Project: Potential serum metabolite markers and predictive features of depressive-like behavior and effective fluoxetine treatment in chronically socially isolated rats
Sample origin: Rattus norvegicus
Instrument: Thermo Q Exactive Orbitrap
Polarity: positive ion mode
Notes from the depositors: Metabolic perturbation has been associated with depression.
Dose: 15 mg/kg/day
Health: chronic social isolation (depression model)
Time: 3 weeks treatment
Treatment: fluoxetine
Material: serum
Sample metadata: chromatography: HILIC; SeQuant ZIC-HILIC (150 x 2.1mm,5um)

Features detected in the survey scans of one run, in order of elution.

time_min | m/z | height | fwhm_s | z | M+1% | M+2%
29.96 | 108.0680 | 4.0e5 | 219 | - | - | -
29.96 | 72.0807 | 1.8e5 | 87 | - | - | -
29.96 | 106.0524 | 3.9e4 | 41 | - | - | -
30.02 | 104.1068 | 1.1e6 | 35 | - | - | -
30.02 | 74.0964 | 3.3e5 | 17 | - | - | -
30.02 | 83.0687 | 6.7e4 | 31 | - | - | -
30.02 | 238.1037 | 2.5e4 | 48 | - | - | -
30.20 | 144.9819 | 8.7e5 | 73 | - | - | -
30.20 | 76.0393 | 4.8e4 | 130 | - | - | -
30.20 | 83.0804 | 4.6e4 | 80 | - | - | -
30.20 | 124.0886 | 3.0e4 | 35 | - | - | -
30.25 | 132.1017 | 7.1e5 | 17 | - | - | -
30.25 | 130.0861 | 4.6e5 | 84 | - | - | -
30.37 | 124.0886 | 2.3e4 | 38 | - | - | -
30.43 | 83.0670 | 5.9e4 | 24 | - | - | -
30.43 | 106.0524 | 3.7e4 | 35 | - | - | -
30.43 | 96.0573 | 2.4e4 | 137 | - | - | -
30.48 | 60.0446 | 4.5e5 | 38 | - | - | -
30.54 | 67.0417 | 1.4e5 | 31 | - | - | -
30.66 | 133.0632 | 2.3e4 | 52 | - | - | -
30.72 | 61.0398 | 7.4e5 | 18 | - | - | -
30.72 | 83.0579 | 4.1e5 | 66 | - | - | -
30.72 | 84.0572 | 4.1e5 | 18 | - | - | -
30.78 | 104.1068 | 1.6e6 | 39 | - | - | -
30.78 | 88.0392 | 6.5e5 | 45 | - | - | -
30.78 | 74.0964 | 3.8e5 | 42 | - | - | -
30.78 | 83.0687 | 4.8e4 | 25 | - | - | -
30.95 | 108.0680 | 4.0e5 | 92 | - | - | -
30.95 | 114.0660 | 1.3e5 | 138 | - | - | -
30.95 | 106.0524 | 3.7e4 | 46 | - | - | -
30.95 | 100.0790 | 2.0e4 | 21 | - | - | -
31.01 | 83.0519 | 7.1e4 | 35 | - | - | -
31.07 | 61.0398 | 8.1e5 | 50 | - | - | -
31.07 | 132.1017 | 7.1e5 | 138 | - | - | -
31.07 | 67.0417 | 1.4e5 | 71 | - | - | -
31.07 | 83.0804 | 4.2e4 | 32 | - | - | -
31.13 | 118.0860 | 8.6e5 | 14 | - | - | -
31.13 | 60.0446 | 4.8e5 | 50 | - | - | -
31.13 | 84.0572 | 4.1e5 | 28 | - | - | -
31.13 | 83.0682 | 6.9e4 | 14 | - | - | -
